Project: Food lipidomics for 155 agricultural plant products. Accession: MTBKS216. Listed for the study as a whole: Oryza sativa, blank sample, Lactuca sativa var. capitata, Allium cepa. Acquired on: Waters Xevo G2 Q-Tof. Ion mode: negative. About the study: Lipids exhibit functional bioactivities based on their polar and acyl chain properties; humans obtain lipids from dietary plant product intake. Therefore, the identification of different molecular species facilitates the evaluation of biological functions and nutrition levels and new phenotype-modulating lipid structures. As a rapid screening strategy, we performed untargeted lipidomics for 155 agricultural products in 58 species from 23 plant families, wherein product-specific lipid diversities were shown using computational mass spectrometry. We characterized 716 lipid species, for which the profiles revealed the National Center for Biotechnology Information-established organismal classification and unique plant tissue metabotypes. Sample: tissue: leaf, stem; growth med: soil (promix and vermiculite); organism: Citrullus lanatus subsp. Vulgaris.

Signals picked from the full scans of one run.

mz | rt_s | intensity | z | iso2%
255.8215 | 537 | 2.5e2 | - | -
134.8950 | 537 | 2.1e2 | - | -
146.9677 | 537 | 3.5e2 | - | -
142.8828 | 537 | 3.0e2 | - | -
673.4835 | 538 | 2.1e2 | - | -
344.1939 | 538 | 1.9e2 | - | -
693.4461 | 538 | 3.6e2 | - | -
187.9419 | 538 | 2.1e2 | - | -
123.0550 | 538 | 3.3e2 | - | -
951.5104 | 539 | 4.1e2 | - | -
148.0503 | 539 | 2.9e2 | - | -
159.9799 | 539 | 2.3e2 | - | -
299.2042 | 539 | 6.0e2 | - | -
134.0392 | 539 | 2.5e2 | - | -
101.9354 | 539 | 2.4e2 | - | -
754.4337 | 540 | 2.7e2 | - | -
199.8043 | 540 | 6.0e2 | - | -
299.1998 | 540 | 7.0e2 | - | -
221.8416 | 540 | 3.1e2 | - | -
106.0428 | 540 | 3.0e2 | - | -
123.0586 | 540 | 2.4e2 | - | -
219.8474 | 540 | 3.8e2 | - | -
255.8259 | 540 | 2.6e2 | - | -
697.4957 | 540 | 1.9e2 | - | -
320.7175 | 541 | 3.6e2 | - | -
195.8099 | 541 | 4.4e2 | - | -
937.5378 | 541 | 4.4e2 | - | -
671.4645 | 542 | 5.4e2 | - | -
695.4642 | 542 | 3.3e2 | - | -
951.5216 | 542 | 1.9e2 | - | -
257.8195 | 542 | 2.8e2 | - | -
939.5522 | 542 | 2.2e2 | - | -
134.0374 | 542 | 2.0e2 | - | -
324.7083 | 542 | 2.0e2 | - | -
146.9695 | 543 | 4.5e2 | - | -
148.0516 | 543 | 2.3e2 | - | -
130.0405 | 543 | 2.8e2 | - | -
101.9356 | 543 | 2.1e2 | - | -
693.4548 | 543 | 6.9e2 | 1 | -
695.4628 | 544 | 5.9e2 | - | -
320.7232 | 544 | 2.8e2 | - | -
124.0518 | 544 | 3.1e2 | - | -
732.4521 | 544 | 2.2e2 | - | -
150.0657 | 544 | 2.0e2 | - | -
938.5439 | 544 | 4.2e2 | - | -
219.8450 | 544 | 4.1e2 | - | -
937.5235 | 544 | 3.6e2 | - | -
694.4477 | 544 | 2.6e2 | - | -
101.9328 | 545 | 4.2e2 | - | -
322.7136 | 545 | 4.1e2 | - | -
320.7162 | 546 | 4.0e2 | - | -
300.2022 | 546 | 2.1e2 | - | -
142.8831 | 546 | 3.2e2 | - | -
221.8437 | 546 | 4.6e2 | - | -
201.9602 | 546 | 2.6e2 | - | -
257.8202 | 546 | 2.5e2 | - | -
144.8829 | 547 | 6.0e2 | - | -
954.5145 | 547 | 2.2e2 | - | -
693.4562 | 547 | 6.1e2 | - | -
255.8211 | 547 | 2.7e2 | - | -
696.4734 | 547 | 2.5e2 | - | -
136.0530 | 547 | 2.0e2 | - | -
670.4537 | 548 | 3.6e2 | - | -
123.0557 | 548 | 3.3e2 | - | -
146.9660 | 548 | 4.2e2 | - | -
691.4340 | 548 | 3.4e2 | - | -
734.4625 | 548 | 1.9e2 | - | -
101.9378 | 548 | 2.7e2 | - | -
672.4745 | 549 | 3.2e2 | - | -
148.0537 | 549 | 2.7e2 | - | -
322.7222 | 549 | 2.7e2 | - | -
195.8116 | 549 | 4.4e2 | - | -
951.5089 | 549 | 3.5e2 | - | -
219.8471 | 550 | 3.1e2 | - | -
134.0403 | 550 | 2.4e2 | - | -
937.5347 | 550 | 5.2e2 | - | -
694.4354 | 550 | 2.5e2 | - | -
139.0506 | 550 | 2.4e2 | - | -
134.0341 | 551 | 2.6e2 | - | -
136.0539 | 551 | 2.1e2 | - | -
160.8453 | 551 | 2.2e2 | - | -
146.9696 | 552 | 4.0e2 | - | -
197.8058 | 552 | 6.1e2 | - | -
299.2006 | 552 | 4.4e2 | - | -
756.4549 | 552 | 2.3e2 | - | -
670.4394 | 552 | 6.6e2 | - | -
137.0097 | 552 | 2.9e2 | - | -
692.4525 | 552 | 2.5e2 | - | -
130.0331 | 552 | 2.4e2 | - | -
255.8243 | 552 | 2.0e2 | - | -
299.2071 | 553 | 6.4e2 | - | -
137.0305 | 553 | 4.4e2 | - | -
691.4298 | 553 | 4.7e2 | - | -
245.9458 | 553 | 2.7e2 | - | -
670.4487 | 554 | 5.0e2 | - | -
219.8480 | 554 | 3.1e2 | - | -
243.9039 | 554 | 2.3e2 | - | -
697.4951 | 554 | 1.9e2 | - | -
695.4631 | 554 | 3.8e2 | - | -
146.9630 | 554 | 2.1e2 | - | -
